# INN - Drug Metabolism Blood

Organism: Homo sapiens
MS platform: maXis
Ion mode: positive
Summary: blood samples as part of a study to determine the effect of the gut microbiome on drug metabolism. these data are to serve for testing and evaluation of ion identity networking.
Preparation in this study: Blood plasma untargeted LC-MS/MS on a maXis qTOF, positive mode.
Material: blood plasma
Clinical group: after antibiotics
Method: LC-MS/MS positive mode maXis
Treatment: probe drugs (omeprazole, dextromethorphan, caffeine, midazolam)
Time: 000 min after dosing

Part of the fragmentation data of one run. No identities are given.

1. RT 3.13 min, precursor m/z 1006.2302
above 50% of base peak: [644.0114]
5-20%: [120.0812; 132.0833; 159.0934; 175.0325; 179.0342; 189.1255; 216.9283; 355.2222; 469.2061; 486.9179; 505.2796; 613.3271; 622.9551; 644.0737; 645.0103; 646.0022; 646.7592; 649.7452; 670.7317; 725.0748; 787.3922; 811.9019; 821.0565; 846.9392; 871.4844; 889.7829; 936.0580; 943.9708; 948.0184; 948.1088; 949.9913; 997.7770]
below 5%: [588.9319; 712.4095; 776.9676]

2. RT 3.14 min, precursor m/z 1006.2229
above 50% of base peak: [644.0103]
5-20%: [175.0390; 287.1382; 315.1196; 324.2108; 348.0147; 394.9293; 475.9226; 522.9785; 643.9191; 645.0141; 646.0079; 694.7461; 738.6688; 739.8334; 849.2134; 852.6807; 875.4585; 887.3137; 904.3481; 917.1403; 927.5507; 933.7726; 946.7512; 982.9940]
below 5%: [366.1276; 462.9515; 643.8308; 652.6872; 663.0468; 742.6940; 751.8480; 802.1047; 884.2649; 892.0737; 961.4054]

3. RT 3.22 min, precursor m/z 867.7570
above 50% of base peak: [120.0800]
20-50%: [86.0927; 102.0548; 119.0500; 119.0817; 130.0649; 159.0948; 226.1593; 755.2202; 838.7141; 857.4738; 859.6069]
5-20%: [148.0803; 203.1218; 622.9187; 640.0006; 646.5953; 722.1699; 755.1520; 755.3964; 779.3328; 805.0682; 852.7935; 855.6916; 862.0322; 865.5448]

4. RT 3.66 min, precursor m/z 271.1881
above 50% of base peak: [271.1906]
below 5%: [114.9804; 120.0607; 135.0028; 195.1175; 195.1382; 201.0931; 220.2697; 230.2526; 244.9167; 251.1079; 252.2027; 254.2193; 255.1603; 256.2818]

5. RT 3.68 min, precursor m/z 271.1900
above 50% of base peak: [271.1898]
20-50%: [256.2628]
5-20%: [79.0200; 147.0001; 234.2809; 255.1514]
below 5%: [153.9580; 156.9885]

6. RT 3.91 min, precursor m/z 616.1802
above 50% of base peak: [616.1829]
20-50%: [393.9745; 498.1532]
5-20%: [173.1524; 208.9727; 226.9113; 229.9215; 246.9202; 253.1966; 254.9523; 264.0197; 269.9312; 290.9316; 292.9267; 294.9376; 312.9421; 383.1334; 389.9714; 391.9796; 395.9704; 415.3993; 465.7590; 466.4675; 467.0864; 478.1389; 483.3191; 490.8078; 494.1856; 521.8278; 558.1826; 571.9888; 573.8001; 574.9763; 586.4603; 595.1843; 614.1967]

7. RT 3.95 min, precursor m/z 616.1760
above 50% of base peak: [616.1789]
20-50%: [557.1624]
5-20%: [165.9459; 226.9111; 249.9302; 252.9228; 269.9353; 289.8348; 329.9636; 329.9984; 331.9494; 351.9566; 361.7175; 373.9583; 387.0315; 419.8263; 420.8186; 430.1859; 443.1993; 457.9746; 464.1881; 470.9140; 475.9701; 475.9999; 481.0171; 484.1645; 494.2035; 498.1458; 499.1554; 506.9889; 525.7604; 556.1912; 558.1642; 581.2548; 613.1744; 614.1805]

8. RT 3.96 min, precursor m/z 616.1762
above 50% of base peak: [616.1768]
5-20%: [107.9691; 184.9674; 198.9496; 233.1806; 289.9454; 290.9289; 305.2430; 311.9446; 315.1096; 332.3104; 476.7796; 478.9576; 482.1381; 482.8646; 483.0290; 484.7441; 498.1637; 517.8829; 529.8806; 539.9950; 555.1407; 557.1705; 574.0434; 578.9694; 592.3048; 599.2478; 603.6741; 614.1392; 614.1927; 614.3292]
below 5%: [217.1006; 420.2774; 423.0170; 477.9886; 614.2614]

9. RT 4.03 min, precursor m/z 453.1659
above 50% of base peak: [453.1718]
5-20%: [80.9486; 193.1249; 233.0372; 243.8514; 291.2177; 311.1444; 311.2634; 334.1089; 335.2200; 339.1048; 349.7681; 357.2865; 399.8427; 433.0094; 433.1476; 445.1587; 451.2724]
below 5%: [363.0222; 394.7921; 409.3362]

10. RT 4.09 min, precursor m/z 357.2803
above 50% of base peak: [357.2811]
5-20%: [86.0967; 90.9720; 101.0416; 107.0875; 121.1019; 129.0881; 133.0880; 153.9828; 165.0936; 173.1342; 175.1451; 209.1567; 215.1753; 221.1471; 228.1848; 235.1690; 249.0694; 256.2139; 289.9211; 297.2244; 313.0901; 313.2148; 315.1865; 319.2711; 324.0958; 326.6566; 329.2548; 334.9719; 341.2614; 355.2363]
below 5%: [93.0680; 151.1493; 339.2872]

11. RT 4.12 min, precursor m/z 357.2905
above 50% of base peak: [121.1040; 123.1145; 168.1130; 175.1503; 193.1274; 211.1504; 215.1770; 240.9070; 257.1988; 284.8031; 306.2553; 328.3845]
20-50%: [107.0841; 109.1003; 127.0759; 204.1815; 205.0831; 220.9357; 221.1480; 223.1692; 235.1769; 257.2346; 263.2060; 299.2757; 315.7953; 317.8383; 323.2562; 338.2222; 341.2545; 355.2281]

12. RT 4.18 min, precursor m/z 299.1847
above 50% of base peak: [299.1844]
5-20%: [198.9063; 212.8511; 216.9245; 221.1608; 233.8987; 267.9259]
below 5%: [237.1585]

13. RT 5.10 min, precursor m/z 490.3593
above 50% of base peak: [299.2526; 487.3564]
20-50%: [126.1291; 141.0883; 149.1314; 151.1114; 163.1473; 171.0987; 189.1580; 195.7803; 196.0663; 239.3028; 263.2412; 281.1032; 281.2490; 296.9343; 303.2358; 327.1561; 331.2975; 341.2872; 342.2474; 348.7239; 368.8236; 373.2781; 375.9759; 379.2955; 401.7809; 402.6950; 416.8888; 419.3459; 424.2580; 453.2225; 457.3719; 471.7945; 475.3846; 488.3542]

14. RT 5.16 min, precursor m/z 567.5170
above 50% of base peak: [567.5168]
20-50%: [300.3122; 565.5653]
5-20%: [167.0591; 172.0869; 181.0584; 201.0214; 217.0795; 223.1460; 241.0702; 283.2925; 293.1516; 295.8732; 297.2267; 297.7921; 298.8125; 299.3127; 305.8266; 310.3066; 311.1598; 313.1418; 325.1005; 327.3304; 329.1581; 331.1707; 343.1206; 438.9694; 497.5459; 507.3058; 524.2886; 541.2914; 546.0037; 549.5166; 550.5146; 551.5101; 564.3975]

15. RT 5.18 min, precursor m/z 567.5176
above 50% of base peak: [567.5186]
5-20%: [123.0443; 160.9109; 162.9060; 233.0473; 242.1983; 249.1703; 283.2818; 297.2292; 310.3123; 311.1512; 312.1501; 312.3239; 327.3526; 350.7259; 364.7776; 373.4419; 394.3732; 436.7592; 445.1835; 446.7229; 450.6810; 469.9937; 527.3176; 549.4435; 549.5128; 550.5367; 551.4970; 562.0107; 565.2763; 565.3713; 565.4196]

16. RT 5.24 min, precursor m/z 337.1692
above 50% of base peak: [337.1689]
20-50%: [174.9906; 189.0068; 225.0422]
5-20%: [140.9907; 143.0001; 167.0013; 167.0338; 169.0171; 170.9947; 172.9919; 181.0533; 183.0348; 185.0091; 185.0543; 187.0089; 191.0026; 193.0508; 197.0126; 199.0023; 199.0260; 201.0050; 203.0227; 205.0145; 211.0299; 217.0373; 219.0739; 225.0125; 239.0360; 239.0664; 243.0597; 251.0603; 267.0907; 282.1125; 333.1405; 335.1555]

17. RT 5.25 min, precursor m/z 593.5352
above 50% of base peak: [593.5362]
20-50%: [575.5167]
5-20%: [149.1373; 153.0139; 175.1515; 190.8987; 215.1845; 226.9539; 245.2256; 246.2308; 263.2454; 279.2273; 313.2880; 313.3227; 340.1590; 341.2487; 342.7666; 415.2909; 495.4147; 511.8708; 558.4512; 576.5250; 591.3550; 591.6220]
below 5%: [155.1078; 167.1280; 231.0512; 311.7615; 455.0587; 461.3479; 475.2982; 534.8253; 570.3448; 576.5696; 577.5065; 591.4382]

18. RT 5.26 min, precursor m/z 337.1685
above 50% of base peak: [337.1662]
5-20%: [167.0365; 170.9980; 174.9929; 182.9958; 185.0097; 187.0030; 189.0085; 197.0465; 199.0023; 199.0244; 203.0278; 213.0438; 225.0423; 226.0414; 239.0573; 243.0534; 335.1479]
below 5%: [165.0030; 168.0160; 168.9813; 169.0158; 175.9887; 181.0526; 188.9648; 191.0037; 200.0116; 205.0189; 209.0818; 213.0187; 215.0397; 227.0373; 229.0427; 281.0915; 286.0971; 295.1229]

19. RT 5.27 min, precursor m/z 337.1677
above 50% of base peak: [337.1687]
20-50%: [199.0250; 335.1517]
5-20%: [83.0478; 116.9851; 163.0056; 170.9953; 176.9908; 179.0376; 180.9905; 181.0539; 181.0882; 183.9972; 184.9899; 185.0117; 187.0023; 189.0072; 194.9949; 195.0733; 196.9865; 198.9993; 207.0635; 211.0267; 214.0238; 223.0266; 223.0956; 225.0474; 227.0399; 229.0775; 239.0572; 253.0760; 254.2494; 255.0514; 281.1036]
below 5%: [213.0196; 258.0723]

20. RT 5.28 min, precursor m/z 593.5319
above 50% of base peak: [593.5325]
5-20%: [158.9619; 184.8920; 190.1211; 201.0267; 211.1123; 215.1755; 217.0388; 244.2193; 245.2234; 251.9233; 280.2355; 311.3137; 315.0449; 317.1436; 323.1837; 323.2394; 359.1315; 386.2827; 387.3248; 389.3046; 400.0760; 409.7477; 447.7014; 450.2617; 474.3641; 479.3731; 529.7599; 551.3259; 555.6857; 558.0222; 575.4902; 575.5255; 576.5459; 577.5353; 590.3918]

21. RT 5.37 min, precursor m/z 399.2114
above 50% of base peak: [399.2127]
5-20%: [109.9678; 115.9632; 147.0376; 156.0106; 169.9763; 184.8878; 190.8989; 200.0927; 207.2145; 237.1662; 283.2649; 284.0845; 284.8140; 308.7817; 311.2966; 331.2618; 342.7812; 349.3393; 351.8337; 368.0037; 375.7901; 375.8458; 378.0074; 381.3076; 385.3161; 388.2425; 397.3303]
below 5%: [266.8329; 267.1658; 348.2003; 359.0706; 369.3087]

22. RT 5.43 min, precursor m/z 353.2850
above 50% of base peak: [331.3055]
20-50%: [95.0153; 131.0896; 209.0849; 313.2946; 331.1808]
5-20%: [75.0254; 76.0245; 82.9457; 101.0391; 107.0535; 127.0908; 135.0791; 167.0359; 174.9912; 185.0104; 191.0227; 203.0192; 205.0174; 218.0861; 227.0589; 231.0589; 263.2400; 308.1544; 310.3416; 311.1298; 311.2791; 314.2955; 319.2906; 332.1908; 332.2981; 333.1767; 335.2932; 349.1922; 351.2508; 351.2773]

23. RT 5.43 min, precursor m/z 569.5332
above 50% of base peak: [569.5344]
5-20%: [317.2531]
below 5%: [111.0258; 139.0108; 154.0468; 176.1123; 209.0147; 231.1530; 246.2244; 262.8320; 266.2446; 267.2073; 282.2788; 283.2859; 284.3014; 313.2852; 315.0967; 328.3319; 332.3083; 347.2255; 391.3393; 398.2704; 407.3289; 484.2562; 509.3004; 526.3201; 527.3040; 543.3101; 551.5170; 552.5181; 554.4943; 559.2191; 566.3555; 566.5737; 567.3029; 567.4048]

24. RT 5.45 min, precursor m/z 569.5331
above 50% of base peak: [569.5332]
5-20%: [216.1046; 551.5232]
below 5%: [80.9477; 133.1024; 135.1249; 160.0151; 197.0106; 219.1712; 221.0736; 235.1701; 238.0780; 238.1867; 239.2029; 266.1560; 269.8953; 271.2045; 300.7909; 312.3258; 313.3423; 333.2049; 337.1978; 340.2652; 391.3486; 400.1585; 401.1273; 420.3209; 423.3238; 535.3412; 549.9586; 551.3335; 552.4987; 552.6034; 555.5520; 566.0945; 567.4052]

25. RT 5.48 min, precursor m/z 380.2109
above 50% of base peak: [339.1824; 357.1941]
20-50%: [170.9941; 172.9905; 181.0547; 185.0140; 189.0031; 199.0259; 201.0008; 203.0179; 378.3044]
5-20%: [124.9922; 143.0064; 145.0143; 155.0164; 157.0121; 169.0293; 176.9866; 179.0345; 192.1093; 195.0647; 197.0678; 198.0285; 213.0171; 217.0356; 238.1171; 245.0875; 273.1178; 281.0887; 284.0944; 285.1135; 313.2119; 338.1812; 339.2245; 341.1727; 359.2007]

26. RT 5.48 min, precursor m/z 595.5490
above 50% of base peak: [595.5500]
5-20%: [391.2002; 393.1933; 577.5372]
below 5%: [173.1200; 174.9961; 194.9722; 212.0557; 259.7896; 266.2530; 279.0754; 295.2980; 298.2304; 299.0966; 314.8637; 332.2560; 361.8187; 373.1856; 387.0450; 389.1414; 389.1817; 390.3452; 427.1566; 492.1444; 505.4469; 555.0345; 557.4625; 559.4802; 574.3990; 574.7928; 575.4688; 578.5280; 592.4758; 593.1924; 593.3245; 593.3740]

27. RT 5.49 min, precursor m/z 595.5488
above 50% of base peak: [595.5500]
5-20%: [391.1994; 577.5302; 578.5391; 593.4139]
below 5%: [83.0867; 157.0676; 165.1296; 170.9967; 184.0132; 191.1776; 265.2189; 267.1440; 277.2622; 373.1894; 388.1891; 401.3512; 409.3493; 418.3735; 431.4039; 433.3717; 447.3850; 448.3427; 452.4189; 468.1941; 531.3148; 533.3260; 569.3607; 573.3420; 575.4664; 577.5749; 578.3466; 579.5298; 592.4583; 593.3584; 593.4694]

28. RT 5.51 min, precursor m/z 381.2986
above 50% of base peak: [203.0206; 339.1850; 357.1914]
20-50%: [172.9949; 185.0102; 189.0024; 191.0047; 217.0377; 338.3429; 340.1920; 341.1765; 359.1881; 359.2080]
5-20%: [124.9882; 139.0062; 170.9977; 181.0510; 182.0630; 186.9831; 190.0069; 197.0684; 199.0008; 199.0249; 201.0229; 205.0177; 209.0865; 212.2027; 215.0080; 247.0611; 269.1081; 279.0828; 281.1215; 285.1282; 337.1735; 358.1977; 363.3601]

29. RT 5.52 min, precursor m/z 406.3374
above 50% of base peak: [406.3322]
5-20%: [113.1302; 124.0877; 235.1028; 239.0342; 259.2008; 344.2199; 351.1626; 360.3157; 363.1799; 386.7803]

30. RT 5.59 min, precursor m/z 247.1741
above 50% of base peak: [124.0864]
20-50%: [125.0934]
5-20%: [150.0654; 165.1170; 166.1177; 206.1434; 207.1411; 221.1512; 247.1724]
below 5%: [219.1162]

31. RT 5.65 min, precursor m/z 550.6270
above 50% of base peak: [550.6260]
5-20%: [80.9439; 137.1337; 174.9846; 182.1221; 184.8944; 188.9042; 217.1191; 221.0789; 248.0338; 258.9742; 275.2376; 288.0844; 305.2456; 310.1121; 336.1920; 337.1859; 351.1792; 355.0646; 377.3433; 381.3068; 436.9510; 471.2802; 475.7051; 487.2837; 491.4442; 492.3609; 501.6852; 505.2966; 507.2941; 513.4358; 515.3961; 516.4621; 547.3683; 548.3292; 548.4296]

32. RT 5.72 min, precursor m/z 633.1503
above 50% of base peak: [633.1477]
5-20%: [223.0697; 355.0733; 356.0710; 357.0682; 374.0990]
below 5%: [107.9676; 151.0422; 169.0477; 224.0630; 225.0436; 237.0968; 254.0683; 281.0515; 286.0840; 294.9563; 299.0829; 302.8228; 313.1290; 323.1082; 335.1625; 335.1980; 358.0753; 360.0651; 373.1020; 380.8170; 447.1072; 480.6678; 494.0646; 495.4670; 497.7139; 519.3717; 552.3394; 556.1555; 590.7300; 631.4858]

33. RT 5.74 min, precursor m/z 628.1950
above 50% of base peak: [223.0638; 355.0699; 371.1037]
20-50%: [266.9984; 285.0081; 356.0672; 372.1107]
5-20%: [80.9496; 121.0106; 137.0053; 201.0033; 207.0370; 220.0047; 224.0617; 225.0444; 225.0633; 265.0188; 281.0497; 297.0822; 321.1117; 331.1068; 340.0425; 341.0163; 346.1326; 359.0253; 361.1730; 391.3232; 393.1925; 429.0875; 445.1360; 446.1378; 486.1223; 492.6030; 548.0936; 562.6590; 584.9903]

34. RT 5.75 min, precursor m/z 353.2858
above 50% of base peak: [331.3018]
20-50%: [77.0045; 99.0644; 117.0723; 135.0874; 253.3110; 280.7648; 295.2626; 351.2479]
5-20%: [79.0034; 89.0422; 92.0216; 113.0754; 131.0888; 143.0903; 187.0987; 235.0948; 254.1420; 257.2257; 260.0900; 296.2929; 313.1676; 313.2609; 313.2939; 331.2509; 331.8879; 333.3029; 351.2980]

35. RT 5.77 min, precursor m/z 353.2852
above 50% of base peak: [147.0853; 170.1581; 185.0339; 295.2837; 351.1909; 351.2474]
20-50%: [125.1322; 194.1219; 245.2334; 295.1841; 296.2873; 313.2779; 313.2956; 321.1276; 323.9927; 331.1850; 331.3113; 332.2328; 332.3079; 349.3177]

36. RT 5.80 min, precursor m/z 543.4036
above 50% of base peak: [543.4036]
5-20%: [261.1400; 540.5370]
below 5%: [125.0234; 132.0133; 166.0590; 191.0688; 216.0355; 237.1159; 243.1371; 245.1402; 253.1392; 265.1388; 267.2000; 274.1068; 283.2742; 325.2043; 325.2195; 342.7811; 372.8759; 398.1905; 412.2290; 441.1317; 483.1608; 487.3843; 503.3034; 505.4044; 519.0961; 527.2748; 527.3789; 540.3741; 541.2727; 541.3129; 541.3877; 541.5505]

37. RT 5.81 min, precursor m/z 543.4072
above 50% of base peak: [543.4056]
5-20%: [540.4913; 540.5323; 541.2097; 541.5313]
below 5%: [91.9766; 151.0693; 228.8756; 245.1592; 261.1292; 261.1523; 283.2656; 284.2690; 284.2995; 302.2157; 311.1586; 311.3041; 337.3453; 342.2897; 344.7993; 378.2755; 383.1010; 406.3217; 423.2868; 456.2126; 477.7204; 483.2951; 499.2697; 503.3090; 507.3025; 511.1723; 522.4147; 540.4294; 541.2756; 541.3367; 541.3871]

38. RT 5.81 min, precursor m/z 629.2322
above 50% of base peak: [331.1061]
20-50%: [629.2361]
5-20%: [111.1106; 135.0032; 139.0090; 139.1133; 179.9027; 190.8767; 222.9923; 233.0826; 233.1475; 268.9959; 284.8142; 332.1096; 337.1692; 375.1857; 376.9197; 392.3167; 431.3148; 445.1402; 487.0723; 491.4106; 494.0114; 511.4802; 526.6684; 565.6019; 565.7197; 580.7883; 583.2489; 593.2758; 598.4161; 613.4399; 626.3655; 626.4440; 627.4131; 627.4901]

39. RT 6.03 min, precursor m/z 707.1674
above 50% of base peak: [707.1658]
5-20%: [129.9823; 156.9949; 175.0305; 224.0502; 225.0638; 267.8928; 284.8185; 310.8144; 317.2007; 336.2436; 347.0755; 356.0701; 369.3532; 371.8272; 373.1061; 382.3027; 424.8409; 432.1651; 505.1984; 507.9193; 536.9740; 543.3989; 579.3973; 607.4216; 651.2184; 665.8084]
below 5%: [123.0447; 472.9041; 473.2837; 541.7373; 578.5811; 587.6934; 622.6338; 645.0967; 663.4672]

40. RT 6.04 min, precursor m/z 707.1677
above 50% of base peak: [707.1691]
below 5%: [149.0401; 153.0250; 190.9022; 199.9460; 206.8801; 224.0605; 225.0648; 226.0433; 287.0162; 299.0646; 300.0681; 300.8131; 303.0329; 324.9846; 355.0835; 357.0684; 372.0999; 373.1031; 393.1421; 430.0408; 430.0929; 447.1158; 470.6701; 477.8330; 497.7675; 538.3207; 539.1656; 567.0059; 599.7836; 615.9729; 636.1174; 636.3337; 648.6135; 704.4946; 705.4944]
